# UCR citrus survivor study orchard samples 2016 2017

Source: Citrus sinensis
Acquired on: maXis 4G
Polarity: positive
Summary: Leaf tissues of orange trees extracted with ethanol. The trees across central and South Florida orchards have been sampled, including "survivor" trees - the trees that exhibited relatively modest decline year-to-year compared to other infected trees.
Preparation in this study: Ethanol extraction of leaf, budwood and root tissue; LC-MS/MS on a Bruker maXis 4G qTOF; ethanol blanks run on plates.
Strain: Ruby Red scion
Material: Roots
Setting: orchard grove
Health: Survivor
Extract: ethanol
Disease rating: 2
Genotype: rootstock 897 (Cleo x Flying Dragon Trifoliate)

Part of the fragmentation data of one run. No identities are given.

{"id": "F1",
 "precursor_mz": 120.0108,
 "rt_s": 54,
 "mass_to_charge": [78.9842, 96.9955, 115.0045, 120.0120],
 "I": [183, 338, 234, 999]}

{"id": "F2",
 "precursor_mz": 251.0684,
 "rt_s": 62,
 "mass_to_charge": [105.0073, 115.0039, 182.9340, 195.0273, 198.9328, 214.9107, 222.8899, 230.0727, 234.9488, 251.0701],
 "I": [86, 89, 86, 80, 80, 77, 117, 145, 527, 999]}

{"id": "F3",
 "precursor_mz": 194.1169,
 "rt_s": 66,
 "mass_to_charge": [84.9587, 105.0418, 107.0501, 116.9625, 157.0609, 163.9637, 169.9646, 176.9767, 185.0597, 194.1192],
 "I": [47, 56, 61, 56, 75, 72, 54, 58, 84, 999]}

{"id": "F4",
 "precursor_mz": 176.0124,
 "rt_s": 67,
 "mass_to_charge": [110.0512, 112.0883, 130.9635, 138.9916, 150.0207, 158.0031, 159.9778, 161.0284, 165.9599, 176.0126],
 "I": [186, 158, 158, 136, 257, 901, 175, 186, 147, 999]}

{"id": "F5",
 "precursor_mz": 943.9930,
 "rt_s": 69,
 "mass_to_charge": [485.8620, 557.7269, 674.6947, 704.0983, 821.1995, 826.2340, 841.8642, 845.1306, 941.0513, 943.9917],
 "I": [117, 130, 108, 103, 95, 140, 99, 117, 108, 999]}

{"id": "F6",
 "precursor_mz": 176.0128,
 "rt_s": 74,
 "mass_to_charge": [125.0025, 132.0386, 132.9607, 138.9657, 146.9793, 148.9731, 150.0130, 151.9341, 158.0018, 162.0105],
 "I": [545, 848, 999, 969, 545, 605, 424, 605, 726, 817]}

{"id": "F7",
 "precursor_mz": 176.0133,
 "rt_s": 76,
 "mass_to_charge": [95.0469, 106.9927, 143.9750, 152.9479, 153.9561, 156.9603, 158.0007, 159.0027, 166.0291, 176.0101],
 "I": [818, 636, 545, 727, 696, 605, 545, 999, 908, 878]}

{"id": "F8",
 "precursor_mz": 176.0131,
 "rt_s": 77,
 "mass_to_charge": [84.9615, 92.9488, 98.0591, 125.0068, 132.0049, 138.9464, 145.0267, 150.0154, 158.0023, 176.0161],
 "I": [444, 285, 381, 602, 507, 333, 317, 999, 729, 872]}

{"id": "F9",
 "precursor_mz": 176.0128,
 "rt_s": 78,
 "mass_to_charge": [90.9484, 126.9727, 138.9641, 152.0673, 152.9540, 156.9792, 158.0018, 158.9615, 158.9834, 176.0108],
 "I": [365, 403, 749, 403, 365, 557, 730, 461, 557, 999]}

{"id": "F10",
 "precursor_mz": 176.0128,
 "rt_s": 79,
 "mass_to_charge": [96.0933, 106.9905, 140.9579, 145.0291, 146.9921, 149.1365, 156.9610, 158.0039, 172.9568, 176.0118],
 "I": [478, 338, 324, 310, 310, 324, 999, 352, 310, 436]}

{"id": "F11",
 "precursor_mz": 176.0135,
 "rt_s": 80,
 "mass_to_charge": [115.9715, 116.9302, 124.9810, 129.0009, 130.0885, 140.9594, 143.0294, 149.0281, 173.0447, 176.0147],
 "I": [864, 648, 999, 621, 621, 513, 567, 837, 729, 540]}

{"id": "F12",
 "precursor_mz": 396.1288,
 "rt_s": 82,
 "mass_to_charge": [147.0496, 175.0574, 232.0957, 234.0751, 235.0804, 308.1077, 308.1426, 309.1469, 394.1837, 396.1279],
 "I": [36, 63, 83, 999, 46, 41, 183, 35, 346, 448]}

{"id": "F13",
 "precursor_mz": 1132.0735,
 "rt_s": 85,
 "mass_to_charge": [211.0741, 212.0773, 213.0713],
 "I": [999, 100, 314]}

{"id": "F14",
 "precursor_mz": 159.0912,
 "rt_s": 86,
 "mass_to_charge": [80.9029, 97.9710, 106.9932, 113.9638, 124.9991, 132.0783, 142.0664, 142.9812, 152.9975, 159.0890],
 "I": [100, 170, 228, 122, 263, 218, 129, 103, 116, 999]}

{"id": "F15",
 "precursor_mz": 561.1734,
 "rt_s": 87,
 "mass_to_charge": [146.0629, 147.0420, 188.0711, 189.0710, 205.0960, 206.1039, 268.9863, 271.0326, 337.0980, 559.1375],
 "I": [130, 133, 999, 180, 526, 241, 67, 81, 64, 113]}

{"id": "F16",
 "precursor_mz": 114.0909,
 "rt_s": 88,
 "mass_to_charge": [90.9471, 114.0919],
 "I": [208, 999]}

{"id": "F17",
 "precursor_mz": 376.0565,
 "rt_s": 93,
 "mass_to_charge": [119.0490, 126.0091, 147.0426, 148.0472, 149.0590, 169.0301, 174.9864, 233.0273, 364.3696, 374.0887],
 "I": [57, 28, 999, 41, 36, 38, 29, 151, 36, 32]}

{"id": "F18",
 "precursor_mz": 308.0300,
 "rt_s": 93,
 "mass_to_charge": [147.0473, 174.9692, 188.0680, 212.0695, 218.0804, 230.0867, 246.1145, 285.0189, 288.1224, 306.1321],
 "I": [199, 249, 161, 142, 457, 186, 384, 334, 271, 999]}

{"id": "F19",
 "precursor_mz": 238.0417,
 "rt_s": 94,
 "mass_to_charge": [140.0400, 147.0444, 150.9889, 170.9714, 193.0012, 206.9821, 208.0259, 217.0424, 219.0329, 238.0409],
 "I": [119, 999, 252, 133, 137, 168, 115, 115, 133, 345]}

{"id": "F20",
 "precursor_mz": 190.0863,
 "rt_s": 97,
 "mass_to_charge": [84.9585, 114.0255, 115.9637, 131.0706, 143.9953, 160.0731, 171.0657, 173.0800, 174.0532, 190.0852],
 "I": [78, 106, 84, 62, 65, 140, 75, 59, 112, 999]}

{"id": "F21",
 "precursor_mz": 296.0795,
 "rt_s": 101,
 "mass_to_charge": [163.0382, 164.0414, 219.0177, 237.0250, 255.0511, 264.0610, 273.0313, 273.0626, 274.0659, 291.0361],
 "I": [999, 91, 103, 101, 75, 64, 89, 716, 61, 76]}

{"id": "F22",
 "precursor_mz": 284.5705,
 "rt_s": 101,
 "mass_to_charge": [161.0113, 163.0388, 191.0332, 203.0242, 219.0101, 237.0292, 255.0461, 261.0230, 264.0598, 273.0626],
 "I": [77, 999, 63, 70, 60, 70, 66, 79, 97, 602]}

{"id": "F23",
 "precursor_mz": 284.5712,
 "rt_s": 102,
 "mass_to_charge": [85.0291, 110.9751, 161.0171, 163.0398, 164.0416, 203.0226, 219.0175, 237.0264, 273.0318, 273.0652],
 "I": [96, 90, 94, 999, 87, 97, 127, 121, 85, 460]}

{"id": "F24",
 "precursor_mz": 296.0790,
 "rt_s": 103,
 "mass_to_charge": [105.0334, 149.0134, 163.0382, 201.0077, 219.0153, 264.0587, 273.0221, 273.0619, 274.0666, 291.0334],
 "I": [634, 100, 999, 92, 167, 85, 138, 514, 152, 77]}

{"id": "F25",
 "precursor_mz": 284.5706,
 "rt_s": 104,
 "mass_to_charge": [147.0463, 163.0395, 178.0215, 193.0586, 203.0215, 219.0205, 237.0291, 255.0535, 264.0625, 273.0667],
 "I": [160, 999, 160, 168, 156, 224, 168, 152, 256, 787]}

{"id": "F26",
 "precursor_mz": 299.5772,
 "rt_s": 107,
 "mass_to_charge": [193.0464, 194.0492, 237.0266, 255.0228, 266.9898, 267.1315, 270.0624, 279.0613, 281.0459, 294.9263],
 "I": [272, 136, 243, 105, 150, 105, 99, 999, 116, 116]}

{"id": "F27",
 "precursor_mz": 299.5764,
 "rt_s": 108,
 "mass_to_charge": [85.0273, 97.0264, 178.0241, 193.0501, 237.0297, 270.0009, 270.0559, 279.0631, 288.0600, 297.0721],
 "I": [130, 127, 138, 682, 117, 125, 127, 999, 158, 210]}

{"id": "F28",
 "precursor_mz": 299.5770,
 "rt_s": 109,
 "mass_to_charge": [137.0596, 155.9957, 158.9743, 186.9653, 193.0503, 219.0153, 237.0225, 267.0160, 279.0636, 287.0607],
 "I": [140, 117, 130, 109, 607, 159, 228, 130, 999, 125]}

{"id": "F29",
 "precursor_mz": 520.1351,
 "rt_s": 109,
 "mass_to_charge": [85.0282, 129.0520, 193.0502, 194.0500, 215.0312, 219.0146, 331.1006, 355.1024, 501.1676, 520.1356],
 "I": [123, 43, 999, 46, 191, 54, 274, 328, 43, 611]}

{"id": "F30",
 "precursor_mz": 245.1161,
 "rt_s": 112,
 "mass_to_charge": [132.0469, 135.0539, 159.0388, 175.0381, 189.0585, 190.0531, 210.0777, 221.8413, 229.0451, 245.1194],
 "I": [117, 87, 90, 140, 230, 140, 117, 84, 93, 999]}

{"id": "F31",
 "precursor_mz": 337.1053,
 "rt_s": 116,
 "mass_to_charge": [147.0433, 148.0475, 176.0870, 178.9206, 186.0654, 223.0231, 258.0894, 303.0662, 313.9221, 337.1032],
 "I": [981, 97, 59, 57, 65, 65, 71, 55, 81, 999]}

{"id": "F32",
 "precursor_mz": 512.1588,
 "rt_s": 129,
 "mass_to_charge": [175.0381, 176.0412, 187.0394, 201.0547, 229.0420, 229.0862, 230.0868, 251.0662, 391.1428, 512.1580],
 "I": [120, 31, 51, 27, 44, 999, 155, 29, 203, 64]}

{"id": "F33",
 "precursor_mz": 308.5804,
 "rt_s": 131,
 "mass_to_charge": [131.0010, 178.0256, 193.0490, 194.0519, 219.0216, 237.0286, 270.0619, 279.2800, 288.0672, 291.0337],
 "I": [108, 74, 999, 141, 87, 86, 109, 76, 446, 84]}

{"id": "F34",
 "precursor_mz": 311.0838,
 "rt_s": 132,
 "mass_to_charge": [161.0145, 193.0484, 207.0608, 272.0662, 281.0768, 288.0683, 289.0767, 297.0749, 300.0789, 309.1357],
 "I": [110, 959, 170, 158, 149, 999, 179, 118, 126, 145]}

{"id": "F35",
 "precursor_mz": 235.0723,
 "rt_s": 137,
 "mass_to_charge": [127.0333, 147.0699, 171.0508, 175.0385, 179.0345, 186.1046, 203.0704, 225.9732, 230.0960, 235.0730],
 "I": [243, 111, 396, 122, 182, 275, 999, 90, 383, 338]}

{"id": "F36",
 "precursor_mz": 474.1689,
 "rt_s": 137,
 "mass_to_charge": [126.0240, 127.0335, 143.0281, 185.0966, 186.1035, 203.0737, 430.1796, 431.1821, 432.1824, 474.1684],
 "I": [54, 238, 80, 859, 144, 216, 999, 338, 63, 728]}

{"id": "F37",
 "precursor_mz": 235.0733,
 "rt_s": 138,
 "mass_to_charge": [85.0291, 127.0326, 171.0492, 175.0346, 177.0530, 186.1038, 203.0709, 211.0862, 230.0949, 235.0730],
 "I": [104, 265, 125, 111, 95, 452, 890, 88, 665, 999]}

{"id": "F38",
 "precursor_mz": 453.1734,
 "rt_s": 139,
 "mass_to_charge": [137.0582, 191.0605, 206.0801, 207.0840, 221.1394, 387.2674, 451.1189, 451.1527, 451.1940, 453.1687],
 "I": [165, 234, 679, 372, 145, 158, 248, 138, 196, 999]}

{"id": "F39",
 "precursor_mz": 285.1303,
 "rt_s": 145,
 "mass_to_charge": [151.0280, 187.0286, 199.0551, 205.0095, 243.0525, 261.0427, 262.9476, 264.0754, 276.0625, 285.1306],
 "I": [53, 39, 48, 47, 81, 42, 55, 62, 72, 999]}

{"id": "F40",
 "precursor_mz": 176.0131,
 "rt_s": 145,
 "mass_to_charge": [125.9814, 126.0080, 149.0155, 151.0209, 155.0036, 158.0728, 160.0271, 161.0343, 169.9458, 174.0873],
 "I": [421, 515, 468, 359, 390, 453, 468, 999, 375, 624]}

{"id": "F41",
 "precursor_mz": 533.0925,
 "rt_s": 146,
 "mass_to_charge": [207.0638, 219.0241, 275.1235, 278.0417, 279.0441, 280.0386, 281.0758],
 "I": [45, 23, 54, 999, 155, 186, 35]}

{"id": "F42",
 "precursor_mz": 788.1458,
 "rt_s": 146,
 "mass_to_charge": [278.0410, 279.0433, 280.0391, 533.0977, 535.0857],
 "I": [999, 112, 204, 53, 64]}

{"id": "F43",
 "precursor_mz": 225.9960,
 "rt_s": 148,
 "mass_to_charge": [125.0982, 156.9761, 174.9398, 174.9738, 175.0380, 184.9686, 185.0648, 213.0564, 214.0640, 220.9997],
 "I": [434, 394, 404, 323, 999, 868, 474, 363, 394, 313]}

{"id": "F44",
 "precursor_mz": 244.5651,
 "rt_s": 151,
 "mass_to_charge": [131.0503, 142.9386, 175.0344, 187.0375, 189.0556, 203.0684, 212.0088, 229.0861, 230.0617, 232.0500],
 "I": [437, 361, 579, 504, 999, 915, 302, 554, 554, 663]}

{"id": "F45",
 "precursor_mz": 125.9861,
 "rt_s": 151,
 "mass_to_charge": [84.9585, 102.9710, 125.9853],
 "I": [999, 105, 122]}

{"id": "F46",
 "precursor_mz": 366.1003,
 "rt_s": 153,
 "mass_to_charge": [175.0411, 176.0418, 187.0368, 203.0699, 204.0680, 245.0803, 279.0474, 333.4119, 364.1061, 366.1039],
 "I": [142, 52, 152, 999, 73, 201, 50, 41, 46, 548]}

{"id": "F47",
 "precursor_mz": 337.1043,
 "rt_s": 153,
 "mass_to_charge": [168.0520, 185.0687, 212.0688, 278.8718, 294.9120, 318.0459, 318.0789, 335.0806, 335.1395, 337.1007],
 "I": [76, 68, 68, 80, 134, 68, 76, 68, 91, 999]}

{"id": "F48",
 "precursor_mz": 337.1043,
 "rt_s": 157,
 "mass_to_charge": [123.1154, 177.0496, 207.0661, 269.9231, 280.1355, 285.2945, 285.3513, 294.0089, 325.0558, 337.1056],
 "I": [96, 86, 113, 81, 84, 79, 86, 81, 89, 999]}

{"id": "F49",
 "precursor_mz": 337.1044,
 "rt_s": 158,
 "mass_to_charge": [175.0411, 182.0366, 187.0366, 201.0554, 229.0837, 237.0332, 253.0856, 296.0722, 297.0801, 337.1049],
 "I": [65, 66, 60, 72, 217, 69, 71, 842, 335, 999]}

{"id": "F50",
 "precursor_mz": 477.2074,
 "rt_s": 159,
 "mass_to_charge": [133.0501, 137.1057, 165.1023, 166.1101, 183.1115, 345.1678, 346.1612, 392.1288, 474.2080, 477.2080],
 "I": [425, 259, 625, 153, 999, 277, 112, 140, 158, 529]}

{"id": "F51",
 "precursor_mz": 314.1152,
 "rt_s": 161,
 "mass_to_charge": [94.0813, 97.9870, 149.0576, 190.0005, 197.0978, 237.0719, 241.0560, 273.0856, 294.1020, 309.1874],
 "I": [181, 275, 999, 206, 177, 292, 189, 193, 169, 321]}

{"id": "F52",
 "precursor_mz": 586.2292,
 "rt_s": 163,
 "mass_to_charge": [147.0450, 174.0890, 175.0378, 200.1096, 207.0652, 218.1188, 219.1206, 380.1700, 381.1725, 586.2292],
 "I": [58, 44, 178, 83, 289, 275, 42, 999, 208, 873]}

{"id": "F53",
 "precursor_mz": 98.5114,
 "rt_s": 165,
 "mass_to_charge": [87.0029, 88.0274, 96.0094],
 "I": [734, 389, 999]}

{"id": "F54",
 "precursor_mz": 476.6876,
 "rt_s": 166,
 "mass_to_charge": [229.0863, 338.1279, 341.1069, 380.6621, 444.6886, 445.1908, 445.6965, 446.6711, 475.1534, 476.6859],
 "I": [92, 68, 54, 101, 463, 175, 50, 51, 53, 999]}

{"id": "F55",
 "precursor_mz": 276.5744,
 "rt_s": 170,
 "mass_to_charge": [124.9895, 147.0449, 175.0393, 185.0120, 203.0223, 207.0653, 222.0495, 234.9504, 256.0604, 265.0694],
 "I": [294, 247, 711, 195, 495, 999, 295, 300, 970, 224]}

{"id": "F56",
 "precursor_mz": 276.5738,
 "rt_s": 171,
 "mass_to_charge": [119.0488, 124.9917, 147.0443, 175.0401, 203.0215, 207.0661, 208.0692, 222.0459, 256.0609, 265.0619],
 "I": [189, 166, 350, 259, 306, 999, 191, 561, 526, 210]}

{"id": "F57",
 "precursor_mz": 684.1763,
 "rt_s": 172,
 "mass_to_charge": [175.0373, 180.0887, 213.0566, 274.0720, 275.0808, 369.1239, 478.1415, 522.1257, 523.1263, 684.1746],
 "I": [89, 70, 78, 999, 126, 67, 75, 586, 107, 511]}

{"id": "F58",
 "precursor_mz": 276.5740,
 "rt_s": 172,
 "mass_to_charge": [143.0006, 147.0426, 175.0393, 203.0249, 207.0623, 216.9469, 222.0512, 234.9518, 256.0625, 265.0585],
 "I": [189, 247, 604, 203, 999, 209, 292, 800, 618, 285]}

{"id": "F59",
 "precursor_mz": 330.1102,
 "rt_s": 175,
 "mass_to_charge": [149.0592, 237.0290, 284.1311, 287.0671, 298.0395, 298.0924, 307.0923, 316.0977, 325.0977, 328.1620],
 "I": [521, 276, 355, 272, 210, 990, 451, 999, 215, 819]}

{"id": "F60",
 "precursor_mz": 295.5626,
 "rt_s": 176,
 "mass_to_charge": [98.9768, 175.0420, 203.0705, 227.0706, 230.0842, 245.0813, 275.0561, 284.0533, 287.0129, 293.0598],
 "I": [294, 331, 443, 229, 205, 845, 462, 971, 280, 999]}
